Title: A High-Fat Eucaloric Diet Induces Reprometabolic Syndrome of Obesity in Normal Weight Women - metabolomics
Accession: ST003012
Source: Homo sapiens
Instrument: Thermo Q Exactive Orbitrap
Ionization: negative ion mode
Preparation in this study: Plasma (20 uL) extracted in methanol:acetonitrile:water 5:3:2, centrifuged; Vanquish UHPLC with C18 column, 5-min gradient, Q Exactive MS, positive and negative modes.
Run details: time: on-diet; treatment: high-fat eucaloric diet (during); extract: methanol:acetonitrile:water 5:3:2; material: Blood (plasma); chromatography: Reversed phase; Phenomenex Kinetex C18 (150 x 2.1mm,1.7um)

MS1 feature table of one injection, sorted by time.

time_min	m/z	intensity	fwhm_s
1.81	67.029	4.9e4	8
1.81	678.327	4.5e4	2
1.82	171.138	2.2e5	3
1.82	338.660	1.6e5	2
1.82	412.967	1.5e5	1
1.82	227.165	1.4e5	4
1.82	680.343	1.1e5	2
1.82	495.274	1.0e5	2
1.82	339.668	9.8e4	2
1.82	158.118	8.7e4	3
1.82	241.181	8.6e4	8
1.82	257.176	5.1e4	5
1.82	187.097	3.4e4	8
1.83	201.149	2.6e5	3
1.83	177.094	1.8e5	4
1.83	256.847	1.3e5	8
1.83	241.057	1.3e5	3
1.83	343.995	1.2e5	13
1.83	243.197	1.0e5	4
1.83	287.063	9.8e4	3
1.83	158.938	8.6e4	8
1.83	328.163	5.3e4	3
1.83	359.683	4.4e4	2
1.83	211.206	3.6e4	3
1.83	269.628	1.4e5	2
1.83	311.654	8.9e4	2
1.83	196.901	8.2e4	4
1.83	167.070	6.8e4	12
1.83	277.034	6.0e4	4
1.83	576.295	6.0e4	3
1.83	327.218	5.6e4	4
1.83	159.102	5.4e4	3
1.83	145.032	4.8e4	7
1.83	118.917	4.2e4	4
1.83	116.940	3.9e4	2
1.84	135.970	3.2e5	15
1.84	115.039	2.5e5	19
1.84	223.101	2.4e5	5
1.84	195.905	2.2e5	10
1.84	93.000	1.7e5	8
1.84	237.116	9.9e4	4
1.84	162.019	6.6e4	3
1.84	255.196	5.9e4	5
1.84	101.932	5.9e4	7
1.84	193.090	5.7e4	6
1.84	129.054	2.4e5	20
1.84	114.935	2.0e5	13
1.84	451.247	8.4e4	5
1.84	155.082	6.5e4	3
1.84	122.023	6.3e4	19
1.84	157.061	5.9e4	11
1.84	139.039	5.0e4	5
1.84	213.089	4.5e4	3
1.84	126.904	4.1e4	7
1.84	125.054	4.0e4	7
1.85	380.051	1.4e5	4
1.85	263.056	4.6e4	3
1.85	317.215	4.4e4	3
1.85	184.915	2.3e5	10
1.85	431.048	7.8e4	3
1.85	282.085	4.7e4	3
1.86	353.032	2.9e5	4
1.86	180.972	2.8e5	6
1.86	321.027	2.7e5	4
1.86	434.991	2.1e5	4
1.86	209.085	2.0e5	4
1.86	383.006	1.4e5	4
1.86	378.996	1.3e5	5
1.86	369.045	9.8e4	3
1.86	563.075	9.7e4	3
1.86	289.077	9.5e4	4
1.86	389.015	8.7e4	3
1.86	389.237	8.0e4	5
1.86	74.989	7.9e4	10
1.86	310.164	7.2e4	3
1.86	571.096	7.2e4	2
1.86	142.050	7.1e4	9
1.86	110.043	6.7e4	11
1.86	198.931	6.6e4	4
1.86	329.234	5.9e4	6
1.86	116.893	5.4e4	9
1.86	313.129	4.9e4	3
1.86	281.034	4.8e4	3
1.86	117.931	4.3e4	5
1.86	321.081	3.2e5	5
1.86	375.053	2.7e5	5
1.86	152.967	2.4e5	5
1.86	423.027	2.2e5	3
1.86	281.089	2.2e5	4
1.86	134.957	1.9e5	2
1.86	482.262	1.7e5	3
1.86	435.019	1.6e5	4
1.86	416.981	1.4e5	3
1.86	357.156	1.3e5	2
1.86	367.086	1.3e5	4
1.86	280.124	1.1e5	2
1.86	105.018	1.1e5	27
1.86	329.047	1.1e5	6
1.86	185.154	1.0e5	8
1.86	426.999	1.0e5	3
